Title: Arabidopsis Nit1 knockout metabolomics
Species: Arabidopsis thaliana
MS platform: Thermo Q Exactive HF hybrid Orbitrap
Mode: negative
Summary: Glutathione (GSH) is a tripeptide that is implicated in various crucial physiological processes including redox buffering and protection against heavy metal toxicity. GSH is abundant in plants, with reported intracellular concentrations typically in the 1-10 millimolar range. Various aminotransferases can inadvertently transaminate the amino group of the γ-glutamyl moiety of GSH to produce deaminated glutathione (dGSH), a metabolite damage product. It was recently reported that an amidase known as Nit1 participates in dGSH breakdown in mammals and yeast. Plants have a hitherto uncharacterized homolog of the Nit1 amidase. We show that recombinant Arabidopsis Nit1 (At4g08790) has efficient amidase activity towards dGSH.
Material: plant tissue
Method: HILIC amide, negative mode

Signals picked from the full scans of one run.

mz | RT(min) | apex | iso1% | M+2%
275.7840 | 1.22 | 2.5e5 | - | -
318.9320 | 1.22 | 2.3e5 | - | -
215.0107 | 1.22 | 2.3e5 | - | -
100.9324 | 1.23 | 3.1e6 | - | -
127.0024 | 1.23 | 1.3e6 | - | -
115.9196 | 1.23 | 8.3e5 | - | -
252.7777 | 1.23 | 7.3e5 | - | -
330.0621 | 1.23 | 5.3e5 | - | -
254.7748 | 1.23 | 3.6e5 | - | -
279.7968 | 1.23 | 3.1e5 | - | -
163.8965 | 1.23 | 3.1e5 | - | -
173.9255 | 1.23 | 2.9e5 | - | -
347.7580 | 1.23 | 2.8e5 | - | -
77.7919 | 1.23 | 2.5e5 | - | -
129.9352 | 1.23 | 2.4e5 | - | -
349.7550 | 1.23 | 2.4e5 | - | -
196.9756 | 1.24 | 1.3e6 | - | -
213.9635 | 1.24 | 9.6e5 | - | -
187.0507 | 1.24 | 8.1e5 | 18 | -
169.0399 | 1.24 | 5.3e5 | - | -
224.8033 | 1.24 | 4.3e5 | - | -
130.9975 | 1.24 | 3.4e5 | - | -
289.7437 | 1.24 | 2.5e5 | - | -
101.0232 | 1.25 | 3.1e6 | 4 | -
167.0376 | 1.25 | 1.9e6 | - | -
293.0704 | 1.25 | 1.2e6 | - | -
160.8412 | 1.25 | 7.6e5 | - | -
162.8382 | 1.25 | 7.5e5 | - | -
171.0655 | 1.25 | 6.3e5 | - | -
315.0295 | 1.25 | 5.5e5 | - | -
187.8605 | 1.25 | 3.8e5 | - | -
153.8677 | 1.25 | 2.3e5 | - | -
540.1517 | 1.25 | 2.2e5 | - | -
297.1531 | 1.25 | 3.9e6 | 16 | 4
197.8074 | 1.25 | 1.3e6 | - | -
195.8104 | 1.25 | 1.0e6 | - | -
199.8045 | 1.25 | 6.3e5 | - | -
509.1572 | 1.25 | 2.5e5 | 35 | -
473.0817 | 1.26 | 1.6e6 | 23 | -
624.1345 | 1.26 | 1.5e6 | - | -
314.0132 | 1.26 | 9.7e5 | - | -
134.8936 | 1.26 | 5.8e5 | - | -
187.0242 | 1.26 | 5.0e5 | - | -
353.0883 | 1.26 | 2.2e5 | - | -
185.0350 | 1.27 | 2.1e6 | - | -
215.0193 | 1.27 | 1.9e6 | 12 | -
510.1409 | 1.27 | 1.8e6 | 29 | -
693.2600 | 1.27 | 8.6e5 | - | -
261.0254 | 1.27 | 8.4e5 | - | -
289.0201 | 1.27 | 4.6e5 | - | -
450.1195 | 1.27 | 3.1e5 | - | -
115.0390 | 1.27 | 2.6e5 | - | -
556.1466 | 1.28 | 3.2e6 | 32 | 6
242.1761 | 1.28 | 2.2e6 | 13 | -
508.9954 | 1.28 | 1.0e6 | 19 | -
546.1180 | 1.28 | 9.3e5 | 25 | 36
819.5285 | 1.28 | 8.1e5 | 47 | -
679.2445 | 1.28 | 5.2e5 | - | -
127.0390 | 1.28 | 5.0e5 | - | -
573.1375 | 1.28 | 4.6e5 | 34 | -
449.0708 | 1.28 | 3.8e5 | - | -
543.9223 | 1.28 | 2.8e5 | - | -
541.9252 | 1.28 | 2.6e5 | - | -
763.1742 | 1.28 | 3.3e6 | 40 | -
337.0933 | 1.28 | 2.4e6 | 18 | -
133.9907 | 1.28 | 1.2e6 | - | -
281.0667 | 1.28 | 1.0e6 | - | -
95.2704 | 1.28 | 8.7e5 | - | -
71.0125 | 1.28 | 6.2e5 | - | -
240.0005 | 1.28 | 6.0e5 | - | -
198.0403 | 1.28 | 5.4e5 | - | -
277.0718 | 1.28 | 4.8e5 | - | -
95.2724 | 1.28 | 4.6e5 | - | -
892.2327 | 1.28 | 3.6e5 | - | -
300.9216 | 1.28 | 3.1e5 | - | -
479.1464 | 1.28 | 3.0e5 | - | -
147.0289 | 1.28 | 2.8e5 | - | -
319.0825 | 1.28 | 2.8e5 | - | -
233.0818 | 1.28 | 2.7e5 | - | -
61.9870 | 1.29 | 3.3e6 | - | -
208.9855 | 1.29 | 3.1e6 | 6 | 29
173.0084 | 1.29 | 3.0e6 | 7 | -
791.4969 | 1.29 | 2.9e6 | 49 | 15
236.0047 | 1.29 | 2.3e6 | - | -
99.0075 | 1.29 | 2.2e6 | - | -
100.9324 | 1.29 | 1.7e6 | - | -
163.0392 | 1.29 | 1.6e6 | 14 | -
111.0076 | 1.29 | 1.4e6 | - | -
85.0282 | 1.29 | 1.1e6 | - | -
347.0260 | 1.29 | 7.4e5 | - | -
157.0132 | 1.29 | 3.0e5 | - | -
125.9947 | 1.29 | 3.0e5 | - | -
141.0183 | 1.29 | 2.8e5 | - | -
83.0126 | 1.29 | 2.7e5 | - | -
215.1287 | 1.29 | 2.3e5 | - | -
275.0412 | 1.29 | 2.3e5 | - | -
175.0240 | 1.30 | 3.6e6 | 7 | 4
334.0935 | 1.30 | 1.6e6 | 14 | -
229.0352 | 1.30 | 1.0e6 | - | -
380.0991 | 1.30 | 8.1e5 | - | -
